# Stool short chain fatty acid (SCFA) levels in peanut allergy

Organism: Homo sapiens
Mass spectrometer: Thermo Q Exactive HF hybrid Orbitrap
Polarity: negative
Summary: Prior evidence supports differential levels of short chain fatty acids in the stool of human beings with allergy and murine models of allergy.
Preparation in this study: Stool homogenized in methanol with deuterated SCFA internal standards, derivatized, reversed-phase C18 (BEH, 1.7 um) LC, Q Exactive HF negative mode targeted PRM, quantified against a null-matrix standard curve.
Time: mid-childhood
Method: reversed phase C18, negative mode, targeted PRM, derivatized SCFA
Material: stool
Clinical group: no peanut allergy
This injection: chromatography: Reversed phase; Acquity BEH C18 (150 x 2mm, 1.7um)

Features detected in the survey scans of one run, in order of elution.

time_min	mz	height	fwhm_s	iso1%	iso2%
5.43	373.905	8.2e3	22	-	-
5.43	199.097	7.5e3	6	-	-
5.43	366.930	6.7e3	6	-	-
5.43	342.824	6.2e3	2	-	-
5.43	340.877	7.4e3	7	-	-
5.43	366.874	7.1e3	3	-	-
5.43	301.075	6.9e3	12	-	-
5.43	216.909	6.8e3	7	-	-
5.43	452.871	6.8e3	6	-	-
5.43	157.862	6.6e3	3	-	-
5.43	271.907	6.3e3	2	-	-
5.43	464.869	8.4e3	16	-	-
5.44	258.892	7.2e3	9	-	-
5.44	405.876	6.7e3	3	-	-
5.44	174.997	1.5e4	2	-	-
5.44	181.016	1.0e4	2	-	-
5.45	200.128	7.8e3	10	-	-
5.45	388.873	7.7e3	15	-	-
5.45	163.940	7.7e3	5	-	-
5.45	417.925	7.2e3	3	-	-
5.45	237.956	6.7e3	5	-	-
5.46	174.933	7.4e3	6	-	-
5.46	341.905	6.4e3	3	-	-
5.46	430.928	7.3e3	8	-	-
5.46	204.966	7.2e3	19	-	-
5.46	257.048	6.3e3	4	-	-
5.47	262.041	8.3e3	3	-	-
5.47	320.958	7.4e3	3	-	-
5.47	313.880	6.8e3	14	-	-
5.47	260.044	2.6e4	4	-	-
5.48	292.055	2.7e4	3	-	-
5.48	352.912	6.2e3	5	-	-
5.49	201.076	1.2e4	85	-	-
5.49	322.956	7.2e3	2	-	-
5.49	319.889	8.3e3	28	-	-
5.49	194.936	7.8e3	12	-	-
5.49	191.930	6.4e3	4	-	-
5.49	164.835	6.4e3	6	-	-
5.49	317.922	6.7e3	7	-	-
5.49	218.957	6.3e3	10	-	-
5.50	297.153	7.7e3	8	-	-
5.50	180.930	1.3e4	2	-	-
5.50	388.874	8.4e3	6	-	-
5.50	350.923	7.3e3	11	-	-
5.50	158.892	7.0e3	12	-	-
5.50	204.966	7.0e3	2	-	-
5.50	288.858	6.9e3	2	-	-
5.50	239.896	6.4e3	2	-	-
5.51	215.009	3.0e4	1	-	-
5.51	246.923	8.6e3	7	-	-
5.51	201.905	8.4e3	28	-	-
5.51	168.948	8.2e3	4	-	-
5.51	159.101	7.5e3	10	-	-
5.51	289.890	6.4e3	3	-	-
5.52	291.874	7.5e3	9	-	-
5.52	280.927	6.6e3	8	-	-
5.52	181.037	1.7e4	9	-	-
5.52	273.134	7.2e3	9	-	-
5.53	180.930	8.2e3	2	-	-
5.53	219.845	8.0e3	6	-	-
5.53	424.911	7.7e3	11	-	-
5.53	345.864	7.5e3	3	-	-
5.53	199.002	7.3e3	17	-	-
5.53	324.942	7.3e3	6	-	-
5.53	392.951	7.3e3	3	-	-
5.53	278.929	2.6e4	8	-	-
5.53	304.906	1.8e4	7	-	-
5.53	278.937	8.0e3	2	-	-
5.53	460.857	7.8e3	15	-	-
5.53	196.884	7.1e3	4	-	-
5.53	312.875	6.9e3	2	-	-
5.53	199.097	6.6e3	4	-	-
5.53	321.942	6.5e3	3	-	-
5.53	314.935	1.3e4	8	-	-
5.53	165.893	8.0e3	15	-	-
5.54	306.903	1.2e4	7	-	-
5.54	294.034	9.8e3	10	-	-
5.54	196.921	6.7e3	3	-	-
5.54	277.940	7.2e3	6	-	-
5.54	390.892	6.2e3	1	-	-
5.55	218.014	2.6e4	9	-	-
5.55	278.018	9.6e3	6	-	-
5.55	162.907	7.1e3	7	-	-
5.55	333.877	6.2e3	3	-	-
5.55	314.873	6.1e3	8	-	-
5.55	266.994	8.4e3	5	-	-
5.55	314.924	8.2e3	20	-	-
5.55	295.025	6.2e3	2	-	-
5.56	178.025	9.4e3	8	-	-
5.56	209.012	7.9e3	3	-	-
5.56	182.045	1.1e4	10	-	-
5.56	279.109	1.0e4	2	-	-
5.56	317.124	7.0e3	1	-	-
5.56	239.896	6.3e3	3	-	-
5.57	488.828	8.1e3	2	-	-
5.57	168.947	8.0e3	1	-	-
5.57	340.877	7.5e3	9	-	-
5.57	417.925	7.5e3	3	-	-
5.57	235.861	7.4e3	4	-	-
5.57	187.888	7.4e3	4	-	-
5.57	470.886	7.1e3	6	-	-
5.58	244.040	1.3e4	8	-	-
5.58	183.914	7.7e3	6	-	-
5.58	187.910	7.6e3	2	-	-
5.58	423.842	7.1e3	2	-	-
5.58	341.905	6.9e3	3	-	-
5.58	345.864	6.4e3	2	-	-
5.58	176.900	8.1e3	8	-	-
5.58	462.879	6.8e3	10	-	-
5.58	213.037	6.8e3	2	-	-
5.58	175.060	8.1e3	9	-	-
5.58	433.836	6.4e3	5	-	-
5.59	400.909	8.6e3	16	-	-
5.59	200.128	7.3e3	3	-	-
5.59	238.880	6.5e3	4	-	-
5.59	271.907	6.4e3	2	-	-
5.59	259.909	6.4e3	3	-	-
5.59	233.918	6.2e3	6	-	-
5.59	243.010	6.2e3	8	-	-
5.59	252.062	1.3e4	3	-	-
5.59	168.947	7.9e3	3	-	-
5.59	299.850	6.7e3	5	-	-
5.60	152.882	8.2e3	7	-	-
5.60	285.098	6.5e3	3	-	-
5.60	252.883	6.2e3	2	-	-
5.60	180.930	8.5e3	3	-	-
5.60	184.889	7.2e3	8	-	-
5.60	306.858	7.1e3	9	-	-
5.61	267.923	8.3e3	8	-	-
5.61	179.034	7.4e3	3	-	-
5.61	329.136	7.2e3	2	-	-
5.62	174.933	7.5e3	7	-	-
5.62	282.953	7.3e3	4	-	-
5.62	313.880	6.5e3	6	-	-
5.62	187.888	6.1e3	3	-	-
5.62	169.833	8.1e3	5	-	-
5.62	368.919	7.8e3	7	-	-
5.62	259.013	7.5e3	9	-	-
5.62	157.862	6.4e3	3	-	-
5.63	203.844	7.2e3	5	-	-
5.64	383.851	7.5e3	6	-	-
5.64	242.874	8.3e3	3	-	-
5.64	199.002	8.2e3	5	-	-
5.64	151.039	6.5e3	4	-	-
5.64	317.124	6.3e3	3	-	-
5.65	238.870	9.3e3	7	-	-
5.65	390.874	9.1e3	9	-	-
5.65	235.860	8.3e3	6	-	-
5.65	258.892	6.6e3	3	-	-
5.65	311.168	6.1e3	5	-	-
5.66	317.922	7.9e3	5	-	-
5.66	367.906	6.3e3	2	-	-
5.66	208.916	6.2e3	5	-	-
5.66	246.923	6.6e3	3	-	-
5.67	288.914	9.6e3	23	-	-
5.67	488.828	8.6e3	4	-	-
5.68	273.063	1.6e4	3	-	-
5.68	165.930	9.7e3	21	-	-
5.68	196.894	8.0e3	4	-	-
5.68	239.896	7.8e3	5	-	-
5.68	266.994	7.6e3	6	-	-
5.68	366.930	7.2e3	5	-	-
5.68	213.037	6.8e3	4	-	-
5.68	245.893	6.3e3	6	-	-
5.68	390.892	8.6e3	4	-	-
5.68	312.875	8.0e3	5	-	-
5.68	388.874	6.6e3	5	-	-
5.69	297.961	1.2e4	4	-	-
5.69	469.912	1.0e4	21	-	-
5.69	273.134	7.7e3	3	-	-
5.70	436.877	2.7e4	125	-	-
5.70	150.946	1.5e4	129	-	-
5.70	176.816	1.5e4	5	-	-
5.70	185.006	1.2e4	24	-	-
5.70	356.940	9.9e3	7	-	-
5.70	290.873	2.6e4	63	-	-
5.70	174.996	2.1e4	7	-	-
5.70	283.064	1.8e4	20	-	-
5.70	257.103	1.4e4	12	-	-
5.70	181.015	1.3e4	16	-	-
5.70	243.956	1.2e4	25	-	-
5.70	277.002	1.1e4	2	-	-
5.70	218.970	1.1e4	7	-	-
5.71	296.890	2.6e4	76	-	-
5.71	245.102	2.1e4	6	-	-
5.71	365.889	2.0e4	3	-	-
5.71	282.936	1.7e4	47	-	-
5.71	288.953	1.6e4	39	-	-
5.71	244.947	1.6e4	25	-	-
5.71	284.924	1.4e4	2	-	-
5.71	173.936	1.1e4	5	-	-
5.71	470.886	1.1e4	3	-	-
5.71	161.044	1.1e4	5	-	-
5.71	174.001	1.0e4	32	-	-
5.71	234.157	9.5e3	30	-	-
5.71	450.071	2.1e4	2	-	-
5.71	262.075	1.9e4	6	-	-
5.71	401.953	1.4e4	2	-	-
5.71	227.053	1.4e4	4	-	-
5.71	187.910	9.1e3	7	-	-
5.71	227.092	1.4e4	20	-	-
5.71	384.893	1.3e4	2	-	-
5.71	159.981	1.2e4	2	-	-
5.71	364.877	1.1e4	20	-	-
5.72	323.909	2.6e4	95	-	-
5.72	294.974	2.5e4	7	-	-
5.72	290.903	2.2e4	8	-	-
5.72	210.936	1.9e4	33	-	-
5.72	376.903	1.8e4	5	-	-
5.72	186.938	1.7e4	10	-	-
5.72	362.902	1.6e4	34	-	-
5.72	463.895	1.6e4	3	-	-
5.72	452.871	1.4e4	2	-	-
5.72	244.897	1.4e4	45	-	-
5.72	185.915	1.3e4	2	-	-
5.72	174.915	1.2e4	3	-	-
5.72	400.909	1.1e4	2	-	-
5.72	477.973	2.8e4	5	-	-
5.72	396.162	2.2e4	4	-	-
5.72	250.964	1.8e4	25	-	-
5.72	175.968	1.8e4	2	-	-
5.72	279.000	1.3e4	5	-	-
5.72	188.887	1.2e4	4	-	-
5.73	362.874	1.4e4	76	-	-
5.73	200.985	1.3e4	2	-	-
5.73	339.908	1.2e4	1	-	-
5.73	236.046	2.2e4	5	-	-
5.73	399.957	2.2e4	8	-	-
5.73	296.972	1.8e4	5	-	-
5.73	179.064	1.5e4	3	-	-
5.73	288.972	1.5e4	6	-	-
5.73	180.929	1.5e4	20	-	-
5.74	153.063	2.9e4	3	-	-
5.74	393.143	2.3e4	4	-	-
5.74	249.904	2.2e4	33	-	-
5.74	322.904	2.0e4	103	-	-
5.74	204.955	2.0e4	4	-	-
5.74	390.901	1.9e4	9	-	-
5.74	407.990	1.8e4	3	-	-
5.74	313.123	1.7e4	4	-	-
5.74	273.092	1.5e4	3	-	-
5.74	393.969	1.5e4	3	-	-
5.74	160.892	1.5e4	7	-	-
5.74	172.069	1.0e4	3	-	-
5.74	462.878	9.0e3	8	-	-
5.74	298.943	2.6e4	18	-	-
5.74	431.127	2.3e4	3	-	-
5.74	396.881	2.3e4	30	-	-
5.74	271.064	2.3e4	23	-	-
5.74	230.095	2.2e4	6	-	-
5.74	178.058	1.4e4	3	-	-
5.74	300.996	1.2e4	6	-	-
5.74	447.052	1.0e4	3	-	-
5.75	410.989	2.2e4	3	-	-
5.75	320.919	1.9e4	7	-	-
5.75	429.120	2.9e4	4	-	-
5.75	402.898	2.9e4	104	-	-
5.75	384.884	2.6e4	10	-	-
5.75	277.094	2.2e4	3	-	-
5.75	174.914	2.0e4	15	-	-
5.75	261.068	2.0e4	6	-	-
5.75	228.963	2.0e4	32	-	-
5.75	202.960	1.9e4	6	-	-
5.75	196.343	1.8e4	3	-	-
5.75	207.011	1.8e4	22	-	-
5.75	396.938	1.7e4	5	-	-
5.75	407.970	1.6e4	5	-	-
5.75	178.814	1.6e4	18	-	-
5.75	315.011	1.6e4	3	-	-
5.75	259.065	1.6e4	2	-	-
5.75	176.045	1.5e4	6	-	-
5.75	234.985	1.5e4	2	-	-
5.75	155.873	1.3e4	6	-	-
5.75	420.841	1.3e4	2	-	-
5.76	187.933	2.6e4	34	-	-
5.76	199.939	2.4e4	45	-	-
5.76	246.965	2.4e4	82	-	-
5.76	228.962	2.3e4	5	-	-
5.76	150.018	1.6e4	4	-	-
5.76	385.938	1.3e4	2	-	-
5.76	225.007	2.5e4	3	-	-
5.76	333.051	1.8e4	5	-	-
5.76	197.811	1.8e4	5	-	-
5.76	181.015	1.4e4	2	-	-
5.77	295.982	2.2e4	6	-	-
5.77	234.043	2.1e4	3	-	-
5.77	238.889	1.6e4	8	-	-
5.77	224.471	1.4e4	5	-	-
5.77	162.018	1.3e4	3	-	-
5.77	176.951	2.6e4	2	-	-
5.77	203.327	2.4e4	4	-	-
5.77	277.002	1.4e4	2	-	-
5.77	427.094	1.2e4	3	-	-
5.78	284.088	2.8e4	5	-	-
5.78	200.165	2.2e4	4	-	-
5.78	210.936	2.1e4	2	-	-
5.78	244.888	2.0e4	33	-	-
5.78	474.954	1.8e4	3	-	-
5.78	284.924	1.7e4	15	-	-
5.78	255.033	1.5e4	10	-	-
5.78	154.945	1.5e4	5	-	-
5.78	165.929	9.7e3	2	-	-
5.78	222.885	2.3e4	67	-	-
5.78	216.898	1.6e4	4	-	-
5.78	159.893	1.1e4	3	-	-
5.79	159.979	2.9e4	1	-	-
5.79	427.858	2.0e4	3	-	-
5.79	240.924	1.0e4	4	-	-
5.79	384.893	9.4e3	14	-	-
5.79	159.964	9.4e3	11	-	-
5.80	437.848	1.5e4	4	-	-
5.80	369.977	1.4e4	4	-	-
5.80	169.050	1.3e4	8	-	-
5.80	399.919	1.3e4	6	-	-
5.80	273.983	9.8e3	2	-	-
5.80	384.875	9.3e3	7	-	-
5.80	178.060	9.0e3	3	-	-
5.80	271.917	8.0e3	3	-	-
5.80	204.901	1.8e4	10	-	-
5.80	216.928	1.6e4	43	-	-
5.80	250.887	1.4e4	18	-	-
5.80	163.940	1.1e4	5	-	-
5.80	269.049	8.9e3	7	-	-
5.81	292.945	2.9e4	7	-	-
5.81	256.038	2.6e4	2	-	-
5.81	215.092	1.5e4	66	-	-
5.81	185.006	1.4e4	6	-	-
5.81	225.915	1.3e4	2	-	-
5.81	204.892	1.1e4	21	-	-
5.81	447.176	1.1e4	1	-	-
5.81	258.035	9.6e3	2	-	-
5.81	273.134	8.1e3	4	-	-
5.81	366.875	7.9e3	4	-	-
5.81	401.170	2.8e4	3	-	-
5.81	156.894	2.6e4	20	-	-
5.81	420.841	2.0e4	23	-	-
5.81	292.909	2.0e4	14	-	-
5.81	291.955	1.8e4	6	-	-
5.81	363.869	1.8e4	4	-	-
5.81	294.985	1.5e4	26	-	-
5.81	283.085	1.4e4	32	-	-
5.81	244.897	1.3e4	15	-	-
5.81	181.015	1.3e4	5	-	-
5.81	316.874	1.3e4	39	-	-
5.81	176.816	1.3e4	5	-	-
5.81	166.942	1.2e4	9	-	-
5.81	350.923	1.2e4	5	-	-
5.81	162.019	1.2e4	5	-	-
5.81	400.909	1.0e4	13	-	-
5.81	282.950	1.0e4	4	-	-
5.81	186.911	9.2e3	4	-	-
5.81	233.917	9.1e3	5	-	-
5.82	291.883	1.9e4	50	-	-
5.82	292.870	1.5e4	67	-	-
5.82	256.895	1.3e4	56	-	-
5.82	273.098	1.3e4	17	-	-
5.82	272.889	1.3e4	36	-	-
5.82	207.918	1.2e4	8	-	-
5.82	345.864	9.5e3	36	-	-
5.82	237.897	8.7e3	64	-	-
5.82	294.943	8.2e3	2	-	-
5.82	217.107	1.4e4	25	-	-
5.82	326.879	9.3e3	17	-	-
5.83	154.989	1.0e4	61	-	-
5.83	267.886	1.0e4	24	-	-
5.83	200.940	1.0e4	15	-	-
5.83	464.869	8.6e3	8	-	-
5.83	287.905	8.3e3	2	-	-
5.83	209.935	1.1e4	45	-	-
5.83	174.001	1.0e4	63	-	-
5.83	323.900	7.9e3	2	-	-
5.83	204.966	7.1e3	4	-	-
5.84	187.933	2.0e4	66	-	-
5.84	430.860	9.8e3	20	-	-
5.84	179.034	7.8e3	3	-	-
5.84	317.922	7.3e3	2	-	-
5.85	194.106	2.8e4	2	-	-
5.85	244.960	1.1e4	56	-	-
5.85	215.067	7.5e3	1	-	-
5.85	373.905	7.2e3	8	-	-
5.85	282.953	7.0e3	2	-	-
5.85	196.894	6.3e3	4	-	-
5.86	275.906	1.3e4	35	-	-
5.86	320.891	1.0e4	3	-	-
5.86	166.013	9.9e3	38	-	-
5.86	342.947	9.8e3	65	-	-
5.86	159.981	8.7e3	8	-	-
5.86	180.912	8.6e3	28	-	-
5.86	165.930	8.5e3	5	-	-
5.86	210.983	7.9e3	7	-	-
5.86	187.888	7.7e3	4	-	-
5.86	158.892	7.5e3	3	-	-
5.86	228.041	6.6e3	2	-	-
5.86	224.912	1.6e4	22	-	-
5.86	392.869	1.2e4	35	-	-
5.86	352.873	8.4e3	23	-	-
5.86	213.076	6.5e3	3	-	-
5.87	239.122	1.6e4	55	-	-
5.87	314.873	6.9e3	2	-	-
5.87	203.092	6.2e3	1	-	-
